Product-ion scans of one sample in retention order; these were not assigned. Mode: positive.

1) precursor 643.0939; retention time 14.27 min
643.0928|100; 641.4472|34; 640.9315|42; 640.4357|38; 639.5436|22; 621.9994|19; 481.8163|19; 459.2711|22; 414.2747|22; 373.2214|27; 274.1741|19; 252.1390|19; 199.1962|33; 141.1581|23

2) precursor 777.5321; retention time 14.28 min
777.5293|100; 775.5081|9; 774.1922|11; 771.0387|10; 751.4964|11; 722.1165|12; 711.5076|13; 445.2562|15; 324.2193|10; 301.2202|10; 293.2253|9; 264.7025|11; 235.1702|11; 151.0822|9

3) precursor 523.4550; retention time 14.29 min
523.4549|100; 521.4505|2; 467.2568|1; 389.2430|2; 341.2495|1; 327.2386|2; 313.1612|1; 296.8124|2; 281.0951|1; 250.2758|2; 250.2381|1; 249.1860|1; 186.1239|2; 158.9604|3

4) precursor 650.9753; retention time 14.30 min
649.4045|48; 648.9690|39; 648.7452|100; 648.5858|40; 648.4387|93; 648.1165|35; 647.9301|53; 628.0764|32; 563.3759|39; 459.9425|33; 429.2851|47; 239.1395|38; 141.1606|72; 117.0854|58

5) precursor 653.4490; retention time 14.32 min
653.4503|100; 615.0229|1; 563.3644|3; 545.3447|1; 529.5094|1; 453.3381|2; 345.2126|2; 331.1896|2; 233.1606|2; 193.1382|2; 177.1052|1; 141.1594|3; 141.1142|1; 117.0869|4

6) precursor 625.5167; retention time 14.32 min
625.5159|100; 624.0120|3; 623.4998|17; 623.3569|8; 623.0099|30; 622.0084|44; 559.0031|4; 557.9962|4; 539.9844|7; 475.9740|4; 455.9734|5; 413.9567|4; 393.9580|6; 353.9455|3

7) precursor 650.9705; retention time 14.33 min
649.4233|100; 649.0858|49; 648.9344|77; 648.7390|80; 648.4236|48; 648.0850|63; 647.7488|93; 487.3082|66; 371.2251|58; 332.1997|47; 257.2392|50; 199.0904|56; 141.1579|86; 117.0887|63

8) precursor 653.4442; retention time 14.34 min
653.4453|100; 650.3897|1; 649.8984|1; 646.3914|1; 426.7201|1; 417.2267|2; 371.2140|1; 315.1692|1; 257.2354|1; 255.1487|1; 200.0900|1; 178.1070|1; 141.1582|1; 117.0859|3

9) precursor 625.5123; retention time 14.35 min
625.5107|100; 624.0085|7; 623.7326|7; 623.5085|6; 623.3464|8; 623.0943|6; 623.0066|47; 622.1057|7; 622.0042|66; 539.9845|17; 477.9734|5; 475.9655|5; 393.9592|5; 331.9373|7

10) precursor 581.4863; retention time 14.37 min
581.4866|100; 579.7195|3; 579.5444|2; 579.4728|17; 579.3351|8; 574.3686|2; 369.3069|3; 350.7073|2; 321.1747|2; 291.1032|2; 265.2639|2; 246.9659|3; 188.0898|2; 150.9236|2

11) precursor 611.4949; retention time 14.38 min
611.4966|100; 609.7175|12; 609.4756|11; 609.3937|12; 608.7248|20; 595.2882|10; 591.0181|9; 585.3680|11; 457.8070|10; 389.2347|13; 341.2517|23; 140.0877|10; 89.0560|10; 63.9968|11

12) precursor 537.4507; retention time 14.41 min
537.4509|100; 535.2878|18; 336.7807|8; 296.2718|9; 264.2494|12; 242.2310|12; 240.2182|12; 208.8697|7; 200.9367|8; 183.1945|6; 179.9563|6; 175.0079|6; 140.0704|5; 113.1274|5

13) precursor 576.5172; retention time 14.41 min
574.7010|6; 574.3812|6; 490.0999|7; 389.2287|5; 287.1254|6; 269.2287|6; 255.2186|5; 197.1156|6; 196.1134|15; 195.1107|100; 177.0994|7; 151.0852|7; 133.0762|49; 95.0801|6

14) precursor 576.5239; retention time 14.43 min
574.3709|10; 540.3467|6; 374.2071|6; 327.2103|8; 227.1893|6; 196.1137|24; 195.1117|100; 195.0001|7; 177.1016|18; 151.0848|10; 149.1004|6; 133.0793|41; 107.0618|6; 89.0566|6

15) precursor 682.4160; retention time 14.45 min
682.4180|100; 680.3928|2; 680.1386|2; 679.3904|2; 663.6935|2; 662.0395|4; 533.3275|2; 489.7570|2; 451.2421|2; 371.1944|2; 352.2227|2; 331.1742|2; 315.1898|3; 117.0790|4

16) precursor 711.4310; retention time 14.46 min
711.4337|100; 704.5421|8; 687.3759|8; 686.7493|7; 682.9156|9; 682.4112|10; 662.7158|8; 503.2635|9; 400.1853|8; 272.1635|9; 271.1771|8; 239.1162|8; 199.1884|14; 141.1508|8

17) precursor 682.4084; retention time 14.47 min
682.4089|100; 680.3655|2; 679.7003|2; 659.0436|1; 628.7031|1; 627.3969|1; 517.9365|1; 505.2531|1; 462.3964|1; 371.1933|1; 257.2169|1; 233.1481|1; 141.1443|1; 117.0762|2

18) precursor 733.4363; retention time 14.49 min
733.4360|100; 731.4080|5; 730.7576|5; 730.4239|9; 730.0865|4; 726.7214|4; 725.5300|4; 667.3052|4; 525.7828|4; 357.1816|4; 341.4209|4; 276.1221|4; 264.1594|4; 199.1844|5

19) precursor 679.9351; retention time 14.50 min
678.3765|48; 678.0476|42; 677.7098|58; 677.3855|36; 677.0524|49; 676.9052|42; 676.7111|29; 676.4044|73; 429.2316|26; 315.2559|37; 233.1453|43; 199.1828|53; 141.1476|76; 117.0769|100

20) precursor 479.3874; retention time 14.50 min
479.3861|100; 477.3658|8; 361.2565|7; 356.9137|9; 343.1738|6; 341.1621|8; 261.1875|7; 240.2071|12; 213.0898|8; 213.0289|7; 198.9665|7; 185.8771|8; 120.9717|9; 101.0584|9

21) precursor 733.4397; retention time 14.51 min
733.4414|100; 731.4086|7; 731.0921|3; 731.0228|3; 730.7771|3; 730.4212|5; 730.0911|4; 725.6221|3; 707.2092|3; 705.4184|3; 696.7188|5; 306.1698|3; 287.1612|3; 199.1817|5

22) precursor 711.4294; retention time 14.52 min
711.4325|100; 709.3862|7; 708.3567|6; 697.1386|6; 692.4206|6; 679.4816|6; 676.9039|6; 667.3874|6; 647.3633|8; 488.2591|6; 479.2359|6; 331.1804|6; 293.1914|7; 117.0777|6

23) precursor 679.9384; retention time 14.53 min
678.3817|25; 678.0467|39; 677.3879|100; 677.0599|48; 676.9020|58; 676.4025|29; 621.3373|22; 604.3459|28; 511.3341|27; 505.2762|24; 429.2330|25; 371.2015|39; 233.1504|25; 181.1742|26

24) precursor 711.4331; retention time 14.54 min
711.4354|100; 708.0518|6; 696.0782|6; 687.0539|6; 682.9034|6; 608.2858|6; 570.3829|7; 519.0925|6; 496.7847|6; 373.1943|11; 330.1958|6; 279.1859|6; 199.1921|6; 199.0737|6

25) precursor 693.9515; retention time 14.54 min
692.3927|42; 692.0489|35; 691.9055|34; 691.7376|28; 691.4084|100; 690.9146|53; 690.4215|34; 549.2792|23; 429.2357|24; 272.1729|23; 257.2200|38; 199.1847|34; 118.0759|24; 117.0812|25

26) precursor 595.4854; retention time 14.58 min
595.4866|100; 593.4698|21; 592.5248|4; 560.4751|5; 459.2628|5; 408.7598|5; 403.2009|5; 355.2536|4; 325.1464|4; 285.1100|5; 264.2486|9; 233.1147|4; 188.0928|4; 104.1009|4

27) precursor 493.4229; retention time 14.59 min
493.4243|100; 491.4000|10; 491.3060|9; 491.2631|13; 466.6661|11; 415.3690|12; 318.7765|10; 309.7958|11; 292.2800|9; 208.8642|10; 196.9677|11; 156.9663|12; 133.0782|11; 96.0824|10

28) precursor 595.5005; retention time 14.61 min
595.5027|100; 593.4816|18; 592.4002|6; 499.3686|3; 479.7453|3; 447.2608|3; 446.2059|3; 266.2552|3; 242.1723|4; 196.1237|3; 176.9702|3; 133.0806|3; 132.9809|4; 117.0857|3

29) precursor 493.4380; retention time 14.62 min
493.4373|100; 491.2751|17; 490.4582|13; 454.3553|12; 434.4524|11; 428.1694|16; 405.2417|13; 354.7911|11; 337.7919|12; 297.3149|13; 190.8613|13; 158.9616|14; 139.0309|12; 88.9921|17

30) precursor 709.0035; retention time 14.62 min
707.4526|90; 707.1172|79; 706.9469|43; 706.7720|100; 706.4648|62; 705.9732|83; 705.4671|99; 668.4364|43; 662.4166|49; 607.3524|51; 429.2700|51; 235.1648|45; 199.1918|56; 117.0846|71

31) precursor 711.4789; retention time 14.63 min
711.4800|100; 707.0995|2; 688.4077|2; 562.3152|2; 545.3305|2; 511.3671|2; 487.3022|2; 294.1957|2; 264.8290|2; 256.1909|3; 175.1252|3; 151.0767|2; 133.0790|3; 117.0853|2

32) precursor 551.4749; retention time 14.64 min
551.4750|100; 549.3624|6; 535.4744|4; 504.0773|4; 482.7305|6; 385.2849|4; 355.1755|4; 296.3309|5; 244.1086|4; 214.1621|4; 173.8945|6; 169.0790|4; 117.0853|4; 101.9847|4

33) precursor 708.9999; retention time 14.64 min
707.4598|34; 707.1186|69; 706.9476|76; 706.7831|53; 706.4680|43; 706.4385|73; 705.9683|100; 705.4615|75; 663.0723|41; 322.2320|33; 257.2382|47; 256.2021|50; 199.1963|33; 141.1555|52

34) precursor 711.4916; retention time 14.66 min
711.4916|100; 699.0157|2; 621.3821|2; 607.3702|2; 552.3057|2; 495.2541|2; 494.4831|2; 387.2191|2; 315.2792|3; 257.2381|2; 199.1976|3; 151.1086|2; 142.1674|2; 141.1571|3

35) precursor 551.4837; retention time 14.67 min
551.4850|100; 549.4954|9; 549.3298|11; 548.3657|5; 527.4137|5; 478.3158|5; 409.1659|5; 396.3450|5; 370.2857|9; 363.1336|5; 355.0765|6; 334.0728|6; 299.3310|4; 175.1947|6

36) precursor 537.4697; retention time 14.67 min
537.4666|100; 535.3075|28; 494.4256|8; 455.2386|6; 449.1982|14; 325.2580|11; 311.2431|14; 298.3024|6; 268.2571|11; 266.0154|7; 264.2746|6; 240.2239|8; 212.1921|6; 200.9397|6

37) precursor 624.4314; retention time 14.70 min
624.4298|9; 622.0940|5; 622.0103|100; 558.0046|7; 539.9905|17; 496.8069|4; 477.9723|7; 393.9571|8; 125.9873|5

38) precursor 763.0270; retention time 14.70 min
763.0273|100; 761.5172|12; 761.1481|20; 760.8306|24; 715.4937|12; 706.4833|11; 698.4753|14; 585.4092|12; 559.3690|12; 410.2849|15; 373.9021|15; 210.1069|11; 141.1625|11; 117.0895|11

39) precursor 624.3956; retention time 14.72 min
624.3975|16; 621.9802|100; 557.9727|5; 539.9622|25; 477.9473|11; 455.9539|8; 413.9434|8; 331.9251|5; 291.9207|4

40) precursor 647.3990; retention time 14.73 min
647.4060|100; 644.3814|41; 644.0476|27; 643.9214|16; 627.8719|17; 573.3892|18; 438.7495|18; 438.2560|15; 331.1451|23; 282.2545|16; 197.1413|18; 177.1063|16; 173.0900|17; 166.0782|17

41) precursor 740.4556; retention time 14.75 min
740.4553|100; 738.4051|16; 737.3984|16; 718.3691|16; 711.4388|24; 707.4100|16; 706.6859|16; 670.4032|16; 647.4386|15; 585.2852|16; 496.7711|18; 389.2184|20; 243.1056|16; 233.1559|16

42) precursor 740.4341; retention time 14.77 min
740.4340|100; 716.6976|10; 716.3358|8; 711.4303|10; 705.8359|9; 679.7155|9; 648.6950|9; 561.8399|9; 304.3642|9; 249.1523|8; 235.1547|10; 221.1447|8; 199.0630|9; 184.0780|8

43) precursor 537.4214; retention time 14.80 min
537.4201|100; 535.3636|14; 535.2643|26; 311.2643|11; 298.2678|13; 298.0228|13; 282.2470|19; 277.1775|9; 264.2368|9; 256.2346|10; 242.2174|15; 240.2053|34; 235.8455|10; 157.1404|9

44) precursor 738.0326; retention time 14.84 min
736.4713|55; 736.3717|46; 735.9850|100; 735.4889|77; 734.9905|37; 716.7662|36; 692.1144|70; 683.4349|36; 456.2004|37; 335.2099|36; 228.1573|39; 141.1601|86; 117.0953|37; 97.0606|35

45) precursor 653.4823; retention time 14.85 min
653.4825|100; 650.2125|16; 601.4531|14; 453.3600|20; 407.3278|14; 400.2758|13; 397.3400|13; 301.2237|13; 293.2422|15; 221.1211|13; 219.1657|13; 213.1135|27; 186.1306|13; 177.1124|14

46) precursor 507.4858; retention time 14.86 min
507.4867|100; 505.4636|11; 505.3560|15; 504.3560|11; 337.1328|11; 327.2329|20; 316.8058|12; 299.1332|10; 268.2627|21; 255.0653|11; 243.9267|10; 241.2456|11; 169.0313|10; 168.1022|11

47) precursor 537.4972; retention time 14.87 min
537.4944|100; 535.3298|58; 390.2712|13; 381.8024|16; 298.3670|14; 296.3022|17; 274.8092|12; 268.2678|13; 265.1871|11; 240.2393|45; 206.9516|12; 191.0331|13; 134.0232|12; 88.0777|15

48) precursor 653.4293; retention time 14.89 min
653.4284|100; 650.7318|9; 618.8873|9; 572.4210|10; 553.8556|10; 361.1974|10; 343.1911|10; 313.1863|11; 305.8462|10; 297.2585|10; 256.1829|9; 213.0996|9; 199.0842|15; 197.0979|12

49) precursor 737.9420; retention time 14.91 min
736.3726|73; 736.0349|57; 735.9242|65; 735.8826|91; 735.4042|94; 734.9120|100; 734.4081|76; 715.7128|51; 712.0484|54; 628.5484|53; 446.2072|51; 227.1448|55; 157.1001|58; 133.0716|79

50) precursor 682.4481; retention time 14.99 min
682.4497|100; 672.3568|8; 664.8989|10; 647.4195|12; 646.4286|9; 638.7144|8; 628.6968|10; 598.6960|9; 465.7819|8; 445.2532|18; 343.1983|10; 291.2030|8; 286.1910|9; 141.1607|8

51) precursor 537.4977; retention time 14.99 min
535.2924|100; 346.2333|24; 343.1945|23; 325.1924|34; 298.2905|40; 297.2769|28; 296.2740|50; 296.0053|20; 268.2425|58; 243.2364|20; 242.2312|31; 241.2142|29; 240.2185|60; 123.0754|25

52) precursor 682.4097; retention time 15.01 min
682.4092|100; 680.0812|9; 659.4643|10; 658.3877|8; 649.8629|9; 583.3341|10; 519.2781|8; 479.3262|9; 389.1995|9; 337.2078|8; 331.1832|8; 199.1904|8; 117.0769|8; 101.0861|8

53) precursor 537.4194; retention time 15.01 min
537.4238|100; 535.2614|85; 301.1863|15; 298.2784|26; 296.2597|14; 268.2287|14; 264.2366|26; 243.2347|15; 242.2172|29; 240.2062|40; 213.2083|14; 210.1256|15; 200.9238|16; 73.9459|18

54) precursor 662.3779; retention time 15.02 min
662.3785|100; 659.7053|14; 580.7350|13; 562.7794|16; 468.7539|16; 447.2650|14; 390.2044|13; 344.7133|14; 329.1620|14; 311.1732|14; 286.1845|16; 177.1049|15; 161.0944|22; 141.1490|18

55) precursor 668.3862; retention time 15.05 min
666.0557|77; 624.8741|99; 622.9180|77; 621.9681|78; 599.8248|80; 583.3203|76; 493.2782|95; 430.2212|78; 227.1545|83; 213.1359|74; 210.0970|100; 190.8745|81; 175.1057|80; 158.9459|77

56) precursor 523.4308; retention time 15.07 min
523.4313|100; 521.4506|21; 511.3736|11; 478.3650|10; 429.4243|10; 341.2209|11; 339.1422|10; 291.0840|11; 271.0985|11; 268.2385|10; 210.1294|11; 209.0675|11; 208.9813|14; 124.0770|13

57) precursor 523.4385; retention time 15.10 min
523.4374|100; 521.4984|15; 521.2955|15; 465.3586|9; 458.3274|9; 353.0994|10; 341.1747|11; 339.1510|9; 269.9617|11; 240.2178|9; 229.0323|9; 219.0452|9; 200.9331|9; 161.8848|12

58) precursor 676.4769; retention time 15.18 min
676.4730|100; 674.4477|20; 674.1204|32; 673.1365|28; 653.5074|17; 633.7726|16; 605.4031|15; 554.8607|16; 406.2705|16; 389.2874|20; 305.2130|15; 228.1602|16; 194.1221|15; 191.1316|23

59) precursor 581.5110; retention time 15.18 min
581.5149|100; 579.3584|38; 565.0018|12; 561.3930|11; 445.3383|14; 408.2803|21; 388.2488|11; 386.3632|15; 375.2000|12; 303.1953|12; 255.2524|11; 246.9777|10; 214.0803|10; 176.0676|11

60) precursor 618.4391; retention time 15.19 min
618.4366|100; 615.7448|24; 558.0133|39; 540.0071|72; 477.9943|54; 475.9905|32; 455.9914|37; 453.8225|24; 413.9799|35; 393.9683|26; 283.2616|21; 255.1643|20; 247.2089|20; 97.1036|20

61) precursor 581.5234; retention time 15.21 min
581.5209|100; 579.3618|44; 545.8870|11; 521.4672|10; 427.2053|11; 409.2866|11; 399.3158|11; 387.2598|10; 375.0049|10; 311.0863|13; 294.1031|10; 213.0171|9; 178.1308|14; 171.0994|12

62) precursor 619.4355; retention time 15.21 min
619.4438|95; 617.4495|65; 558.0710|31; 558.0270|36; 554.4048|21; 540.1196|20; 540.0161|100; 477.9834|40; 415.9784|20; 413.9847|19; 393.9850|19; 254.9384|23; 250.9518|19; 186.9689|20

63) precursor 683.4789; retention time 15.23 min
683.4789|100; 681.7587|15; 680.7885|17; 661.4371|14; 651.8102|14; 638.7499|27; 574.3973|14; 515.0586|14; 445.2732|14; 308.2339|14; 243.1747|15; 171.1778|16; 158.0861|15; 147.1021|14

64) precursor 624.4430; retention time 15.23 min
624.4446|64; 622.0217|100; 600.0458|6; 540.0044|15; 477.9823|15; 475.9921|6; 415.9630|6; 413.9703|6; 393.9625|9; 351.9648|5; 331.9539|10; 329.9501|6; 287.9437|6; 254.9249|5

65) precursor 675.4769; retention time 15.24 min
675.4780|100; 673.7688|13; 673.4414|27; 673.1132|23; 672.4536|20; 672.1410|17; 653.7652|13; 647.3013|18; 629.5970|14; 629.4493|18; 605.7222|14; 338.9444|14; 175.1300|14; 164.0929|13

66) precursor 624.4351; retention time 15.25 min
624.4349|21; 622.0175|100; 614.4030|8; 558.0162|10; 539.9968|18; 477.9799|11; 475.9966|9; 455.9756|8; 413.9872|10; 331.9442|9; 329.9508|7; 290.9258|8; 274.9305|8; 132.9845|9

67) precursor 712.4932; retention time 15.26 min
712.4943|100; 710.4873|22; 709.5128|17; 687.1258|17; 675.5037|16; 663.1154|16; 654.4420|18; 625.4446|19; 582.8516|17; 547.3127|17; 530.3378|18; 366.2782|15; 357.0922|18; 320.0904|18

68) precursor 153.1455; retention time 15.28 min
153.1458|100; 137.1140|14; 126.1174|12; 125.1202|15; 111.0984|19; 109.0774|8; 97.0802|11; 96.0835|4

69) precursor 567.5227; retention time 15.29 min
567.5236|100; 565.5397|21; 565.5001|14; 527.5229|12; 442.1866|13; 437.3137|16; 338.0452|12; 327.2363|17; 325.2918|14; 324.3421|12; 294.9437|12; 271.0983|12; 162.0560|13; 158.9699|28

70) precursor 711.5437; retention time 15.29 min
711.5426|100; 707.8427|13; 680.5411|14; 676.0163|25; 669.4580|13; 612.4376|15; 441.2523|12; 432.3023|13; 429.3110|12; 422.2846|16; 268.2713|12; 235.1890|12; 175.1450|18; 125.1371|13

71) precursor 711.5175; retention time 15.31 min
711.5174|100; 709.5046|8; 708.8165|7; 707.4835|7; 692.4514|8; 686.1331|8; 684.8580|10; 669.0991|7; 657.4628|7; 605.3959|8; 446.2888|7; 373.2546|11; 185.1992|9; 141.1676|8

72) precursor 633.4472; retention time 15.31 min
633.4471|57; 633.4398|100; 630.4270|22; 630.1042|30; 613.4406|23; 500.3062|21; 486.3548|24; 344.2448|23; 226.9556|31; 184.8964|23; 175.1386|22; 158.9665|36; 148.9817|23; 142.1447|23

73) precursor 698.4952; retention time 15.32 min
698.4948|100; 696.8109|21; 696.4890|13; 695.5213|16; 679.4552|12; 673.7805|21; 654.4387|12; 628.7761|13; 385.2717|12; 292.2387|12; 285.2301|12; 283.1692|15; 221.1391|13; 116.0811|13

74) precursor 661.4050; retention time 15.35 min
661.4084|100; 659.3940|16; 659.0444|16; 658.7161|38; 658.3913|21; 658.3281|10; 657.7078|18; 627.3682|10; 624.8972|10; 320.8637|13; 316.7008|11; 301.1927|10; 141.1487|11; 117.0805|10

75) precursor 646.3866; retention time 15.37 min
646.3818|100; 644.6630|29; 644.3605|57; 644.0455|21; 643.6994|43; 643.0562|26; 642.7150|25; 637.3207|21; 625.6694|21; 581.8191|21; 373.1852|32; 371.1629|24; 327.1925|35; 206.1287|25

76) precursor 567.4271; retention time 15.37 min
567.4286|100; 565.4919|15; 565.4097|21; 565.0225|11; 564.6587|13; 564.5973|13; 502.3166|12; 330.2079|10; 299.0916|11; 297.2644|10; 297.2108|10; 296.2626|16; 249.1482|13; 158.9465|30

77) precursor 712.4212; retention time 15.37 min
712.4230|100; 710.7607|23; 710.7209|24; 710.4180|27; 693.0612|32; 667.0518|35; 498.2575|27; 459.2710|23; 379.2036|30; 291.0611|26; 272.1725|28; 264.1575|24; 221.1169|25; 124.0738|23

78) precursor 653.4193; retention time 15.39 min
653.4183|100; 643.7889|5; 617.8916|12; 538.6378|6; 446.1627|6; 429.2607|5; 373.2012|8; 345.2036|5; 286.1936|6; 267.1459|5; 261.9184|7; 199.1906|5; 195.1020|6; 141.1603|5

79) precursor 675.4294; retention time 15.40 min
675.4313|100; 673.3960|32; 672.7402|21; 672.4068|23; 650.0479|12; 628.0649|11; 586.6142|11; 345.2046|11; 315.8501|14; 264.2429|10; 255.1525|12; 249.1712|11; 199.1878|10; 141.1532|12

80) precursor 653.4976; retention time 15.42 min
653.4972|100; 650.0507|7; 649.7955|9; 649.2147|8; 617.9792|9; 610.4368|8; 594.8749|10; 471.7668|9; 388.7779|7; 345.2390|7; 316.1959|7; 233.1903|8; 223.1440|8; 151.1006|7

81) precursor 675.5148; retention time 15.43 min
675.5156|100; 673.8090|15; 673.4841|40; 672.8113|32; 672.7637|14; 672.4975|18; 640.9700|15; 400.2872|14; 338.2461|14; 286.2182|14; 213.1253|16; 155.1915|14; 141.1697|14; 117.0941|21

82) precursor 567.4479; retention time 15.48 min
567.4512|100; 565.4677|12; 565.4269|18; 565.3508|16; 563.7214|13; 551.4944|12; 374.2063|12; 325.2508|12; 324.2983|11; 267.0375|12; 244.0758|14; 226.9371|12; 162.9883|12; 158.9513|20

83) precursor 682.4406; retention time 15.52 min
682.4421|100; 679.4799|7; 679.4127|8; 662.4244|7; 659.0590|7; 647.9067|9; 634.3765|7; 625.3826|7; 394.2339|8; 273.1579|7; 227.1618|8; 177.1343|7; 177.1131|7; 132.0972|10

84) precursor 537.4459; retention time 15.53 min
537.4465|100; 535.2878|47; 534.4622|8; 488.4606|10; 480.9294|8; 322.1204|9; 318.7686|10; 308.7802|9; 296.2780|8; 282.2402|8; 268.2458|8; 224.2294|10; 188.9984|10; 176.0539|9

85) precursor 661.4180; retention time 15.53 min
661.4203|100; 658.7170|44; 658.4355|32; 658.4017|74; 658.2141|21; 641.9713|23; 609.3875|22; 417.2315|21; 344.2459|21; 316.7135|21; 257.2287|28; 257.1669|21; 255.0348|22; 228.1517|22

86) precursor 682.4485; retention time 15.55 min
682.4503|100; 680.4283|10; 680.3762|14; 679.7655|10; 677.7820|9; 639.0483|9; 630.0605|9; 627.9119|9; 614.0567|9; 445.2625|8; 322.1895|8; 257.1589|9; 155.1383|9; 141.1603|8

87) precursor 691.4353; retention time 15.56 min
691.4445|100; 688.4138|16; 672.1068|17; 668.0933|16; 666.7735|17; 655.3766|17; 635.4105|18; 631.3334|17; 599.3257|19; 399.7569|15; 323.2251|15; 257.2346|17; 210.1011|16; 199.1942|27

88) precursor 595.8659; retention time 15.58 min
595.8627|100; 594.2737|20; 594.0460|21; 594.0072|21; 592.3212|21; 567.7469|29; 565.3009|21; 383.2427|22; 338.1972|23; 333.1136|26; 325.1874|19; 263.8721|22; 175.0599|20; 107.0603|22

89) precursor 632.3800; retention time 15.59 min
632.3786|100; 630.3370|16; 630.0223|26; 629.6784|12; 629.3511|15; 628.6963|24; 597.3691|13; 544.3224|13; 363.1164|13; 343.1757|12; 256.1767|17; 226.9307|24; 199.1854|13; 191.1097|12

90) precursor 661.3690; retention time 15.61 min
661.3720|100; 659.8360|17; 659.3381|16; 658.9954|27; 658.3498|25; 658.0175|27; 584.4147|14; 525.7806|15; 438.2411|15; 296.2477|14; 291.1839|20; 279.1665|14; 267.1277|15; 221.1200|14

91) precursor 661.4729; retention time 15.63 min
661.4691|100; 659.4420|17; 659.1177|21; 658.7781|59; 658.6804|17; 658.4641|24; 658.1074|38; 639.7535|18; 637.6285|17; 595.4440|19; 380.2582|15; 279.1956|17; 165.1312|15; 148.1093|15

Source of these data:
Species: Homo sapiens
Mass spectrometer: maXis
Sample: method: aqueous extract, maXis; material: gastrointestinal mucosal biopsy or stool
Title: Human dataset
Keywords: Human, Gastrointestinal tract
MassIVE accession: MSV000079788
